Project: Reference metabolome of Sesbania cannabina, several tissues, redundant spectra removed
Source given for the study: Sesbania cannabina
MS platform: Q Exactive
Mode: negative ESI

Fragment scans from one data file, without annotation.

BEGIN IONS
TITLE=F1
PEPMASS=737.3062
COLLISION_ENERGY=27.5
71.0126 9
78.9847 8
79.9561 15
80.9639 87
87.0077 4
94.9796 20
96.9589 19
101.0230 3
106.9797 4
122.9746 4
125.0231 4
134.9749 5
148.9904 8
152.9855 8
164.9856 16
183.1385 8
206.9963 4
225.0071 30
509.1711 3
737.3060 100
END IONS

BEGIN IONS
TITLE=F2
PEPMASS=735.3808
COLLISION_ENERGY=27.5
59.0125 100
71.0126 51
72.9919 6
73.0282 12
75.0075 5
83.0126 6
85.0282 19
87.0076 5
89.0232 40
95.0126 6
96.9589 7
101.0231 27
113.0232 30
119.0336 12
161.0445 11
179.0548 9
469.3183 5
631.3685 38
632.3743 5
649.3801 42
650.3846 7
691.3856 8
END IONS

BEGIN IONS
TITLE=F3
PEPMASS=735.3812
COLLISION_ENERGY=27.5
59.0125 100
71.0125 46
73.0281 8
83.0127 6
85.0282 18
89.0232 28
95.0126 5
96.9592 4
101.0233 25
113.0234 34
119.0340 11
125.0237 5
143.0342 5
161.0448 8
179.0558 7
545.2953 14
563.3070 4
631.3698 32
632.3688 5
649.3788 35
650.3853 7
691.3907 8
END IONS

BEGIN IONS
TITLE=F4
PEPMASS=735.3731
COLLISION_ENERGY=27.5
59.0125 22
61.9871 100
71.0126 10
89.0232 10
101.0236 13
113.0232 10
127.9385 5
133.0621 6
171.1022 19
182.8039 5
209.1185 10
211.1343 35
212.1369 12
235.0825 8
253.2424 6
277.2186 16
291.1937 6
309.2054 9
397.1354 18
415.1453 8
614.1765 7
END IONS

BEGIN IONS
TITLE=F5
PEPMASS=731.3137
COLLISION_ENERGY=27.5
119.0492 97
120.0525 4
163.0392 100
164.0426 4
325.0928 11
END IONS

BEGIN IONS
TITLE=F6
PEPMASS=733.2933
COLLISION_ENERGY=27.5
59.0125 100
61.9869 4
71.0126 43
73.0282 16
83.0125 5
85.0283 16
89.0233 19
95.0127 5
96.9589 7
101.0232 22
113.0234 37
119.0341 8
125.0233 7
143.0337 5
161.0444 5
175.0392 4
179.0559 6
525.2714 11
543.2809 37
561.2903 12
585.2925 4
603.2998 5
END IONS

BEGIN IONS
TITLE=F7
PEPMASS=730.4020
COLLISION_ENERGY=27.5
61.9870 100
171.1019 6
172.1055 4
277.2174 5
278.2207 5
END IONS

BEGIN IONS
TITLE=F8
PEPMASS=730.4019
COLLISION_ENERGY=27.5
61.9870 100
171.1019 10
172.1052 6
277.2168 4
278.2210 5
END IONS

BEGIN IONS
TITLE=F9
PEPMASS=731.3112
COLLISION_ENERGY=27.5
96.9589 89
98.9547 42
98.9630 6
99.9246 32
115.9197 41
116.9275 100
117.9278 4
170.9380 3
184.9542 5
256.9386 4
731.3100 48
END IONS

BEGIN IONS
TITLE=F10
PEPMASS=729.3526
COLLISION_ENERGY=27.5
79.9561 3
96.9589 100
631.3846 4
END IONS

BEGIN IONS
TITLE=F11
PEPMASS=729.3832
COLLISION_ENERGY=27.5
57.0332 3
59.0126 5
71.0127 6
72.9919 3
75.0075 20
85.0283 22
99.0077 3
113.0234 16
471.3502 9
647.3801 100
648.3839 21
669.3590 10
729.3836 8
END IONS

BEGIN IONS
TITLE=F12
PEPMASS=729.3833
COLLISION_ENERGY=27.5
57.0334 6
59.0126 8
71.0125 10
72.9917 5
75.0075 21
85.0283 25
87.0076 3
99.0077 4
113.0234 15
201.1127 15
253.0922 4
309.2062 4
603.3921 5
647.3799 100
648.3826 19
669.3520 6
729.3800 9
END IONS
